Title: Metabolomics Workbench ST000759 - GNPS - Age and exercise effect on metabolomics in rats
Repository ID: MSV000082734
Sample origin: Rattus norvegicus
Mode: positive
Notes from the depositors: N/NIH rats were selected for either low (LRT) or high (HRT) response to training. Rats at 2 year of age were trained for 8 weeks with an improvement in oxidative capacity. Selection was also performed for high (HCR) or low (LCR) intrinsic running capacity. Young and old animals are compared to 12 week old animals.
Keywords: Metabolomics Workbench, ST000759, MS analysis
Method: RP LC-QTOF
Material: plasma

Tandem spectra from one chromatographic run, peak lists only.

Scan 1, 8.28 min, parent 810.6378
w (up to 10%): 751.5208 627.5272. s (over 50%): 669.6180 184.0731.

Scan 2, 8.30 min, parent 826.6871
w (up to 10%): 575.5024 809.6292 553.3881. m (10 to 50%): 184.0725 778.6107 654.6160. s (over 50%): 815.7002.

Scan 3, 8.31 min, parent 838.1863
m (10 to 50%): 838.1832 779.6111 655.6166. s (over 50%): 778.6079 654.6149.

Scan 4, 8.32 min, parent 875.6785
w (up to 10%): 845.6670 788.6108 778.6066 184.0747 816.7070 630.4793 816.5845 576.5023 602.5236 788.6487 844.6636. m (10 to 50%): 817.7097 837.6865. s (over 50%): 875.6689.

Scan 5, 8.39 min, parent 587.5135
w (up to 10%): 313.2831 570.4318 398.3796 552.4928 88.1140 411.2191 197.1636 175.1424 265.2733. m (10 to 50%): 59.0638 552.5154 414.2643 264.2688. s (over 50%): 587.5186.

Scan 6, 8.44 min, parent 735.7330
w (up to 10%): 648.6293 264.2683 612.6061. m (10 to 50%): 88.1133 630.6167. s (over 50%): 735.7355.

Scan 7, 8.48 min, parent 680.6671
w (up to 10%): 369.3579 439.2099. m (10 to 50%): 680.6647 607.3938 551.3238 495.2665. s (over 50%): 663.4518.

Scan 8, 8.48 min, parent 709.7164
w (up to 10%): 664.4517 341.2380 551.3223 264.2718 586.5853 622.6191 369.3553 427.3697 692.5350 608.4060 59.0641. m (10 to 50%): 88.1130 604.6050. s (over 50%): 709.7191.

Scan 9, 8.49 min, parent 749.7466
w (up to 10%): 632.6421 614.6257 631.6447 631.6136 369.3535 184.0746. m (10 to 50%): 102.1288 371.3588 632.6149 650.6243 630.6208 432.3634 370.3515. s (over 50%): 749.7455.

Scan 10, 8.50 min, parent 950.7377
w (up to 10%): 293.2106 915.7039 933.7389 623.5089 933.6916 890.6258 599.4978 932.7266 849.7018 573.4896 653.4805. m (10 to 50%): 605.4781 677.4779. s (over 50%): 950.7356.

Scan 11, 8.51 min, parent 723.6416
w (up to 10%): 319.2275 320.2310 301.2168. m (10 to 50%): 688.5671. s (over 50%): 370.3556 369.3526.

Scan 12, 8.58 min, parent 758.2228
w (up to 10%): 429.0888 341.0185 355.0695 415.0359 221.0835 147.0651 207.0322 326.9645 295.1021 266.9998 184.0726. m (10 to 50%): 281.0512 503.1073. s (over 50%): 758.2222.

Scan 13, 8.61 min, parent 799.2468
w (up to 10%): 391.2863 392.2868 59.0627 149.0216 739.4379 184.0762 279.1497 408.3181 701.1201 167.0376 409.3155 782.5630. s (over 50%): 799.2508.

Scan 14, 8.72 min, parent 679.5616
w (up to 10%): 511.2398 311.2209 253.2739. m (10 to 50%): 293.2047 661.6711 581.5405. s (over 50%): 369.3506.

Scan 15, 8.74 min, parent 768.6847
w (up to 10%): 495.4026 467.3715 579.5325 627.5354 389.3038 184.0725 282.2784 89.1142 709.5112. m (10 to 50%): 88.1126. s (over 50%): 768.6835.

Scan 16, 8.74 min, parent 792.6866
m (10 to 50%): 88.1132. s (over 50%): 792.6862.

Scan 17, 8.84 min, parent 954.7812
w (up to 10%): 919.7372 663.4951 637.4842 901.7297 601.5175 603.5322 575.5017 937.7453 655.4893 681.5031 936.7695 639.4914. m (10 to 50%): 577.5178. s (over 50%): 954.7729.

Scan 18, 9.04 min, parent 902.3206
w (up to 10%): 293.2088. m (10 to 50%): 771.6155 885.7222 611.4672 867.7330 587.4728 88.1127 275.1967 885.3746. s (over 50%): 575.5045 605.4800 629.4818 902.3137 867.7048.

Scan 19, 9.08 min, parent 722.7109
w (up to 10%): 59.0623 369.3510 370.3566 425.3624 705.5003 704.6917 371.3600 575.5026 646.6511 607.5645 449.3619 705.5776 687.5572. s (over 50%): 722.7133.

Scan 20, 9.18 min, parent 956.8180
w (up to 10%): 88.1129 603.5335 921.7565 939.7176 579.5303 637.4830 577.5215 647.5051 578.5252 645.4879 429.3730 903.7428. m (10 to 50%): 621.4888. s (over 50%): 956.8194.

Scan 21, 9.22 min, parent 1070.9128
s (over 50%): 680.6227 413.2672 1070.9010.

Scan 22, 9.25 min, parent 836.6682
w (up to 10%): 776.6429 577.5164 523.4792 591.4913 777.6031 517.4269 819.6602 549.4866 537.4653 551.5038 565.4904. m (10 to 50%): 563.4666 184.0712. s (over 50%): 836.6787.

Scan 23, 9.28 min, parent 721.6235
w (up to 10%): 580.5406 335.2182. m (10 to 50%): 686.5616 704.5667. s (over 50%): 370.3550 369.3526.

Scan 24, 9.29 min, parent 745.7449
w (up to 10%): 728.6109 687.5555 685.5784 727.6148 355.2981 184.0697. m (10 to 50%): 59.0637. s (over 50%): 745.7430 88.1133.

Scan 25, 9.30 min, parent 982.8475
w (up to 10%): 623.5131 683.5203 663.5014 603.5320 645.4944. m (10 to 50%): 965.7200 605.5534 88.1128 637.4822 671.5068 897.7455 947.7798. s (over 50%): 647.5067.

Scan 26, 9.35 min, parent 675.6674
m (10 to 50%): 360.3515 675.6657. s (over 50%): 640.6284.

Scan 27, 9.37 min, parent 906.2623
w (up to 10%): 341.0173 281.0508 221.0844 503.1079 295.1044 889.2390 415.0370 207.0327 266.9989. m (10 to 50%): 429.0889 355.0699. s (over 50%): 906.2601.

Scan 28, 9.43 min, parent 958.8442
w (up to 10%): 88.1131 649.5178. m (10 to 50%): 941.7238 623.5026 613.4824. s (over 50%): 958.8345 647.5030.

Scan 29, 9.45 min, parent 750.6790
m (10 to 50%): 88.1132. s (over 50%): 750.6762.

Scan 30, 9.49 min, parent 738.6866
w (up to 10%): 495.4418. m (10 to 50%): 467.4094 493.4248. s (over 50%): 439.3780 465.3927 549.4873 577.5178 521.4557.

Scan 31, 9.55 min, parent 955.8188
m (10 to 50%): 635.5065 897.7741 624.3117 895.6651 636.5059 920.7330 604.5514. s (over 50%): 59.0620 938.7549 952.7386 621.4901 873.7551 88.1130 870.6609.

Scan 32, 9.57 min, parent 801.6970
w (up to 10%): 219.1727 741.4037 370.3519. m (10 to 50%): 184.0710. s (over 50%): 801.6866.

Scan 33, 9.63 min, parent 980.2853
w (up to 10%): 281.0501 355.0693 341.0187 221.0836 415.0360 963.2522 295.1025 207.0322 369.1207 147.0641 267.0007. m (10 to 50%): 429.0887 503.1076. s (over 50%): 980.2772.

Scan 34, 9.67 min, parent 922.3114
w (up to 10%): 369.1194 295.1066 905.2731 886.7863 606.5579 371.1230 297.0927 602.5053 919.8019 604.5356 370.1226 281.0492. m (10 to 50%): 221.0811. s (over 50%): 922.3127.

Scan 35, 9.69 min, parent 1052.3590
w (up to 10%): 992.4477 102.1223 999.6752. m (10 to 50%): 88.1128. s (over 50%): 1052.3572.

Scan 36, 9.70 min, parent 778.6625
w (up to 10%): 589.5199 493.4267. m (10 to 50%): 481.4265 473.3301 519.4442 561.4891 221.0480 507.4403 479.4116 575.5053 725.6130 505.4285 761.6390. s (over 50%): 743.6213.

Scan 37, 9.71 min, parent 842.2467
m (10 to 50%): 495.4321 825.7052 599.5060 496.4516 573.4812 568.4484 184.0713 576.5214 223.0635 571.4609 371.0997. s (over 50%): 547.4734 545.4583 597.4916.

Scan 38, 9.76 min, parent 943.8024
w (up to 10%): 338.2779 644.4750 645.4879 285.2219 597.4880. m (10 to 50%): 621.4891 337.2744 646.4926 598.4920 339.2901. s (over 50%): 624.5071 622.4926 623.5043 926.7331.

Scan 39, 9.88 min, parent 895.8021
m (10 to 50%): 597.4872 576.5067 599.5034 602.5217 574.4905 596.4739 575.5042 548.4742 601.5188 573.4869 650.5193. s (over 50%): 878.7318 598.4912 600.5074.

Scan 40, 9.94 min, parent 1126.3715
w (up to 10%): 1066.6222 1000.7675 950.7309 901.6977 950.6722 899.7258 1091.5988 949.7041 900.7147 925.7182 184.0685 1109.7648. m (10 to 50%): 88.1119. s (over 50%): 1126.3735.

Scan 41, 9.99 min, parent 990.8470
m (10 to 50%): 88.1133. s (over 50%): 990.8477.

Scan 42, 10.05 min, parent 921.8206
w (up to 10%): 622.4907 600.5070 650.5223 312.2408 313.2737. m (10 to 50%): 648.5059 624.5060 647.5030 623.5031 311.2378 602.5225. s (over 50%): 576.5050 575.5016 904.7460.

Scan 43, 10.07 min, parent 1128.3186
w (up to 10%): 281.0515 503.1081 1111.2887 221.0845 341.0193 295.1033 577.1277 369.1222 415.0384 207.0312 651.1424. m (10 to 50%): 429.0902 355.0709. s (over 50%): 1128.3160.

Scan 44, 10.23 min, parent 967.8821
m (10 to 50%): 950.7830 89.1162. s (over 50%): 88.1128.

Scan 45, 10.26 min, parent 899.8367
m (10 to 50%): 626.5226 604.5377 576.5071 575.5037 603.5356 625.5189 578.5223 864.7535 598.4914. s (over 50%): 882.7626 602.5214 600.5063 601.5188 599.5031.

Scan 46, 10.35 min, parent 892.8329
w (up to 10%): 827.6628 857.7039 577.5178 575.3810 832.7573 576.4982 875.7108 547.5004 575.5050 890.0005 579.5242 799.6275. m (10 to 50%): 88.1132. s (over 50%): 892.8235.

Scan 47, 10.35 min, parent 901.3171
w (up to 10%): 604.5377 626.5200 600.5062. m (10 to 50%): 579.5266 578.5207 883.7704 602.5197 577.5165 627.5237. s (over 50%): 601.5186 603.5341.

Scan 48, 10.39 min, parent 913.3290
w (up to 10%): 613.8927 607.8516. m (10 to 50%): 609.8688 608.8608 610.8736 611.8807 612.8873. s (over 50%): 913.3217.

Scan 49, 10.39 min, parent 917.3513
m (10 to 50%): 611.8806 614.8973. s (over 50%): 917.3465 612.8854 613.8921.

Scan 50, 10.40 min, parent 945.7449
m (10 to 50%): 89.1161. s (over 50%): 88.1132.

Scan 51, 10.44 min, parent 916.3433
w (up to 10%): 610.8741 614.8956. m (10 to 50%): 613.8916. s (over 50%): 916.3396 611.8790 612.8856.

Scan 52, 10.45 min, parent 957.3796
w (up to 10%): 59.0635 100.1115 627.5187 610.8721 674.5231 611.8815. s (over 50%): 957.3699.

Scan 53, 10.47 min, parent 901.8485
m (10 to 50%): 578.5242 599.5048 577.5211 627.5370 606.5546 866.7698 576.5089. s (over 50%): 604.5389 602.5233 884.7811 600.5090 603.5364 601.5209 628.5399.

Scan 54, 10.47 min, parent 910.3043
w (up to 10%): 602.5261 610.8719 611.8729 601.5234 600.5179 884.7792 603.5422. m (10 to 50%): 607.8545 606.8489 605.8375 608.8558 604.5384 609.8619. s (over 50%): 910.3020.

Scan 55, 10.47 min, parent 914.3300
w (up to 10%): 613.8912 592.5356 608.8579 591.5273 615.5348 614.5223. m (10 to 50%): 610.8727 611.8784 609.8682 612.8856. s (over 50%): 914.3274.

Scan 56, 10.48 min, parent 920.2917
w (up to 10%): 616.8885. m (10 to 50%): 613.8931. s (over 50%): 615.8978 614.8951.

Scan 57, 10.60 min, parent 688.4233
w (up to 10%): 483.3669 503.2867 177.1043 177.1227. m (10 to 50%): 133.0855. s (over 50%): 369.3510 503.3098.

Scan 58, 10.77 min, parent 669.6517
m (10 to 50%): 372.3626 369.3520. s (over 50%): 371.3591 370.3544.

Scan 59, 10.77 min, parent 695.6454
w (up to 10%): 327.2271. m (10 to 50%): 372.3617 369.3521. s (over 50%): 371.3578 695.6403 370.3544 580.5370.

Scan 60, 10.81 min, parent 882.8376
w (up to 10%): 609.5636 582.5445 607.5590 577.5250 553.5031 552.5090 583.5552 578.5225 605.5533. m (10 to 50%): 581.5416 580.5324 608.5609 579.5289. s (over 50%): 882.8301.
